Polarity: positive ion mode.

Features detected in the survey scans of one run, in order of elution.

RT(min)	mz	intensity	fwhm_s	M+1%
10.61	344.294	5.8e3	2	-
10.61	437.733	5.8e3	1	-
10.61	410.764	5.8e3	2	-
10.61	473.731	5.5e3	2	-
10.61	387.771	5.3e3	2	-
10.61	771.054	5.0e3	2	-
10.61	229.893	4.9e3	1	-
10.61	625.514	4.8e3	3	-
10.61	532.377	4.6e3	2	-
10.61	544.342	4.5e3	2	-
10.61	822.635	4.4e3	2	-
10.61	520.338	4.4e3	2	-
10.61	763.459	3.9e3	3	-
10.61	819.089	3.9e3	1	-
10.61	438.792	3.6e3	1	-
10.61	343.286	2.4e4	2	47
10.61	815.695	1.7e4	2	-
10.61	577.519	1.6e4	3	38
10.61	601.516	1.5e4	2	39
10.61	575.504	1.3e4	3	-
10.61	707.538	1.2e4	2	-
10.61	716.513	1.2e4	2	-
10.61	731.595	1.1e4	2	-
10.61	242.913	1.1e4	3	-
10.61	689.556	1.1e4	2	59
10.61	408.766	1.0e4	3	40
10.61	288.920	1.0e4	9	-
10.61	472.732	1.0e4	2	91
10.61	143.980	9.2e3	3	-
10.61	382.241	7.1e3	3	-
10.61	476.309	6.3e3	3	-
10.61	370.749	5.9e3	2	-
10.61	360.848	5.8e3	3	-
10.61	373.266	5.8e3	2	-
10.61	548.409	5.5e3	2	-
10.61	385.277	5.2e3	2	-
10.61	434.306	5.1e3	2	-
10.61	831.701	5.1e3	2	-
10.61	384.779	5.0e3	3	-
10.61	484.284	4.8e3	2	-
10.61	420.258	4.7e3	2	-
10.61	583.507	4.2e3	2	-
10.61	415.735	3.9e3	2	-
10.61	502.502	3.7e3	3	-
10.62	287.889	2.5e4	3	-
10.62	407.757	2.5e4	3	39
10.62	379.253	2.0e4	2	56
10.62	247.894	1.9e4	3	-
10.62	347.818	1.3e4	9	-
10.62	337.180	1.2e4	2	-
10.62	248.900	1.1e4	8	-
10.62	420.763	1.0e4	2	-
10.62	299.886	8.5e3	3	-
10.62	471.728	8.2e3	2	50
10.62	407.249	7.9e3	2	-
10.62	803.499	4.4e3	2	-
10.62	419.753	4.1e3	3	-
10.62	173.929	3.9e3	19	-
10.62	480.720	3.6e3	3	-
10.62	100.956	1.2e4	4	-
10.62	421.224	1.1e4	3	62
10.62	223.987	4.4e3	11	-
10.62	327.201	3.8e3	3	-
10.63	165.985	3.0e4	4	-
10.63	163.989	2.4e4	2	-
10.63	124.956	1.5e4	4	-
10.63	953.430	1.5e4	1	-
10.63	406.748	9.3e3	3	-
10.63	261.888	7.8e3	4	-
10.63	979.440	6.5e3	1	-
10.63	981.441	5.0e3	1	-
10.63	135.990	4.8e3	4	-
10.63	217.107	4.0e3	4	-
10.63	327.208	3.6e3	2	-
10.63	241.884	3.0e4	3	-
10.63	943.401	1.8e4	1	-
10.63	945.399	1.3e4	1	-
10.63	971.420	8.1e3	1	-
10.63	303.882	8.0e3	6	-
10.63	167.984	7.1e3	4	-
10.63	277.856	5.9e3	3	-
10.63	197.914	5.0e3	3	-
10.63	955.421	4.8e3	2	-
10.63	279.859	4.5e3	3	-
10.63	282.914	4.2e3	2	-
10.63	213.886	3.8e3	3	-
10.64	131.928	3.2e4	3	-
10.64	174.953	2.4e4	3	-
10.64	90.506	2.1e4	6	-
10.64	369.350	1.7e4	4	28
10.64	247.167	1.4e4	4	17
10.64	126.969	1.1e4	3	-
10.64	99.512	7.6e3	6	-
10.64	231.138	6.2e3	3	-
10.64	108.961	5.4e3	6	-
10.64	117.958	4.9e3	7	-
10.64	149.081	4.8e3	6	-
10.64	148.086	4.7e3	5	-
10.64	243.922	4.6e3	3	-
10.64	237.862	4.3e3	2	-
10.64	100.509	3.9e3	5	-
10.64	142.976	2.9e4	11	-
10.64	133.926	1.1e4	3	-
10.64	125.081	9.2e3	7	-
10.64	91.504	7.8e3	6	-
10.64	163.097	7.3e3	5	-
10.64	165.112	6.6e3	5	-
10.64	231.901	5.5e3	5	-
10.64	136.462	5.4e3	7	-
10.64	238.943	5.4e3	4	-
10.64	155.974	4.9e3	3	-
10.64	294.862	4.0e3	4	-
10.65	68.993	1.1e4	7	-
10.65	186.955	7.7e3	7	-
10.66	111.983	1.9e4	13	-
10.66	276.895	1.2e4	31	-
10.66	98.511	9.7e3	18	-
10.66	278.894	8.4e3	3	-
10.66	127.966	6.9e3	6	-
10.66	156.984	5.6e3	6	-
10.66	90.007	4.4e3	4	-
10.67	81.520	2.4e4	8	-
10.67	247.891	1.8e4	6	-
10.67	149.956	6.6e3	8	-
10.68	61.007	7.9e3	8	-
10.68	275.888	1.4e4	9	-
10.68	392.814	9.6e3	8	-
10.69	73.531	3.8e3	10	-
10.69	118.064	1.1e4	11	-
10.69	288.916	8.0e3	3	-
10.70	260.922	2.0e4	8	-
10.70	56.965	3.6e3	12	-
10.70	219.896	2.3e4	11	-
10.70	112.955	1.9e4	13	-
10.70	123.039	1.4e4	15	-
10.70	126.956	7.3e3	35	-
10.70	176.971	7.2e3	16	-
10.70	237.907	5.2e3	9	-
10.70	167.548	3.8e3	21	-
10.71	297.875	7.0e3	12	-
10.71	82.013	5.5e3	15	-
10.71	236.939	8.6e3	40	-
10.71	156.040	5.8e3	8	-
10.71	244.946	4.6e3	11	-
10.71	261.891	3.7e3	3	-
10.72	148.976	5.5e3	16	-
10.72	167.011	1.9e4	17	-
10.72	272.933	6.4e3	12	-
10.73	208.942	2.3e4	15	-
10.73	131.969	7.3e3	8	-
10.73	154.003	4.0e3	15	-
10.74	176.553	3.6e3	58	-
10.75	171.992	1.3e4	20	-
10.79	302.925	5.7e3	22	-
10.80	115.977	4.8e3	3	-
10.81	261.895	4.0e3	21	-
10.81	218.974	1.0e4	32	-
10.82	177.950	8.4e3	14	-
10.83	273.951	5.8e3	5	-
10.84	258.883	8.9e3	3	-
10.84	115.978	4.2e3	6	-
10.86	232.924	3.9e3	3	-
10.87	199.975	4.0e3	25	-
10.89	318.898	6.9e3	26	12
10.89	273.948	5.9e3	4	-
10.90	155.989	4.4e3	8	-
10.93	334.870	5.1e3	25	-
10.95	259.892	7.6e3	13	-
10.96	234.946	5.4e3	32	-
10.96	323.877	4.1e3	37	-
10.96	287.888	1.8e4	25	-
10.97	260.922	4.9e3	2	-
10.99	273.948	7.0e3	3	-
11.00	88.953	1.7e4	2	-
11.00	88.023	8.1e3	1	-
11.00	77.039	7.3e3	2	-
11.00	280.098	6.8e3	2	-
11.00	368.846	5.8e3	4	-
11.00	187.928	3.7e3	1	-
11.01	305.900	3.8e3	12	-
11.01	200.995	1.1e4	35	-
11.01	145.955	4.3e3	37	-
11.02	260.925	4.2e3	2	-
11.03	142.972	9.3e3	2	-
11.03	195.957	4.5e3	17	-
11.05	273.951	8.6e3	15	-
11.06	305.895	4.2e3	4	-
11.07	177.950	8.6e3	51	-
11.08	115.978	3.6e3	36	-
11.09	259.892	6.1e3	6	-
11.09	195.960	4.4e3	18	-
11.11	195.956	4.2e3	3	-
11.12	142.080	4.7e3	22	-
11.14	305.900	4.0e3	6	-
11.15	260.922	3.7e3	2	-
11.22	355.040	3.8e3	34	-
11.41	156.040	4.7e3	9	-
11.43	112.957	3.7e3	3	-
11.45	273.951	1.1e4	3	-
11.50	88.954	2.2e4	3	-
